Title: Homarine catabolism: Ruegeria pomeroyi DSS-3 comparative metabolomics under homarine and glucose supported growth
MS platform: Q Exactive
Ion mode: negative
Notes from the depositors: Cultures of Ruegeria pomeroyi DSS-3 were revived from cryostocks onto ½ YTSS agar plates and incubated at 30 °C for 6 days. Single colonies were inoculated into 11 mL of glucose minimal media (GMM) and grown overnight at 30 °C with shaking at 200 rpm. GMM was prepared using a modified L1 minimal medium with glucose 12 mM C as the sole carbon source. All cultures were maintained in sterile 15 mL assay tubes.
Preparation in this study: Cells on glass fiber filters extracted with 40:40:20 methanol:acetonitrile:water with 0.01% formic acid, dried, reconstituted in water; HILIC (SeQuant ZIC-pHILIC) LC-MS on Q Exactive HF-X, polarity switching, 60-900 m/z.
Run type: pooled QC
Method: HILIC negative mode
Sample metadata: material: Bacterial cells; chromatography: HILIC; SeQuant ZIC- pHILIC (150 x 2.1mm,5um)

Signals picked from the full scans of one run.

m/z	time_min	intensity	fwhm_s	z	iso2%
61.987	0.08	1.6e7	4	-	-
68.013	0.08	1.1e7	3	-	-
65.013	0.08	6.5e6	5	-	-
98.024	0.08	4.4e6	4	-	-
86.023	0.08	3.7e6	4	-	-
82.029	0.08	3.4e6	3	-	-
111.019	0.08	2.9e6	5	-	-
108.019	0.08	2.9e6	3	1	-
96.008	0.08	2.6e6	4	-	-
97.039	0.08	2.6e6	4	-	-
113.034	0.08	2.2e6	5	-	-
72.992	0.08	1.7e6	4	-	-
85.998	0.08	1.7e6	5	-	-
114.018	0.08	1.5e6	4	-	-
111.055	0.08	1.4e6	4	-	-
100.003	0.08	1.3e6	6	-	-
72.008	0.08	1.2e6	4	-	-
126.030	0.08	9.0e5	6	-	-
94.992	0.08	8.9e5	4	-	-
85.039	0.08	8.7e5	4	-	-
99.055	0.08	7.7e5	4	-	-
87.008	0.08	7.2e5	4	-	-
154.061	0.08	7.0e5	5	-	-
96.959	0.08	6.7e5	4	-	-
100.039	0.08	6.5e5	4	-	-
71.013	0.08	5.8e5	4	-	-
128.034	0.08	5.3e5	6	-	-
101.034	0.08	5.2e5	4	-	-
112.998	0.08	5.2e5	4	-	-
88.003	0.08	4.3e5	5	-	-
96.055	0.08	4.2e5	6	-	-
87.019	0.08	4.1e5	4	-	-
124.014	0.08	3.8e5	3	-	-
74.023	0.10	1.5e6	5	-	-
73.016	0.11	7.6e6	3	-	-
135.944	0.13	1.9e6	5	-	-
281.248	0.13	1.5e6	5	1	-
137.939	0.13	5.9e5	5	-	-
269.248	0.13	4.9e5	8	-	-
194.905	0.13	4.0e5	59	-	-
283.264	0.15	8.6e7	6	1	2
255.233	0.15	4.7e7	5	1	1
156.011	0.15	5.5e6	46	-	-
62.996	0.15	3.8e6	426	-	-
75.007	0.15	2.3e6	58	-	-
80.964	0.15	1.2e6	12	-	-
61.995	0.16	4.5e6	386	-	-
83.024	0.16	1.8e6	7	-	-
81.045	0.16	1.5e6	420	1	-
106.040	0.19	6.6e6	8	-	-
109.039	0.19	1.3e6	7	-	-
82.040	0.19	9.7e5	6	-	-
91.029	0.19	9.1e5	8	-	-
92.024	0.19	6.2e5	6	-	-
110.035	0.19	4.8e5	10	-	-
120.056	0.19	4.5e5	6	-	-
121.051	0.19	4.0e5	7	-	-
85.998	0.21	4.4e5	12	-	-
61.987	1.02	1.7e6	27	-	-
98.948	1.05	4.3e5	74	-	-
61.987	1.27	1.7e6	9	-	-
298.943	1.30	5.7e5	9	-	-
351.045	1.32	4.9e5	8	1	-
223.019	1.49	6.9e5	7	1	-
61.987	1.50	1.6e6	7	-	-
157.122	1.55	7.0e5	8	1	-
132.056	1.58	5.7e5	6	-	-
106.040	1.59	4.2e6	10	1	1
107.035	1.59	8.5e5	11	1	-
109.039	1.59	8.0e5	11	-	-
65.013	1.59	5.1e5	6	-	-
82.040	1.59	5.1e5	6	-	-
91.029	1.59	5.0e5	7	1	-
92.024	1.59	3.8e5	6	-	-
61.987	1.64	1.7e6	10	-	-
143.107	1.64	7.0e5	8	1	-
129.091	1.78	1.1e6	7	1	-
116.927	1.92	7.9e5	24	-	-
149.076	1.95	4.5e5	5	1	-
61.987	1.98	1.7e6	11	-	-
149.060	2.00	1.6e6	6	1	-
149.076	2.00	5.6e5	6	1	-
115.075	2.02	5.3e6	6	1	-
61.987	2.06	1.7e6	7	-	-
61.987	2.21	1.6e6	8	-	-
237.124	2.21	5.8e5	28	1	-
98.954	2.21	4.4e5	15	-	-
91.021	2.21	4.3e5	5	-	-
167.087	2.22	1.9e6	5	1	3
101.059	2.22	1.7e6	4	-	-
209.045	2.24	1.1e6	4	1	-
357.062	2.25	6.3e5	5	1	-
98.948	2.28	7.7e5	88	-	-
61.987	2.31	1.7e6	10	-	-
116.927	2.31	8.0e5	18	-	-
116.927	2.44	7.7e5	10	-	-
61.987	2.49	1.6e6	4	-	-
132.056	2.50	6.6e5	22	1	-
145.051	2.50	4.2e5	22	-	-
120.055	2.50	4.1e5	18	-	-
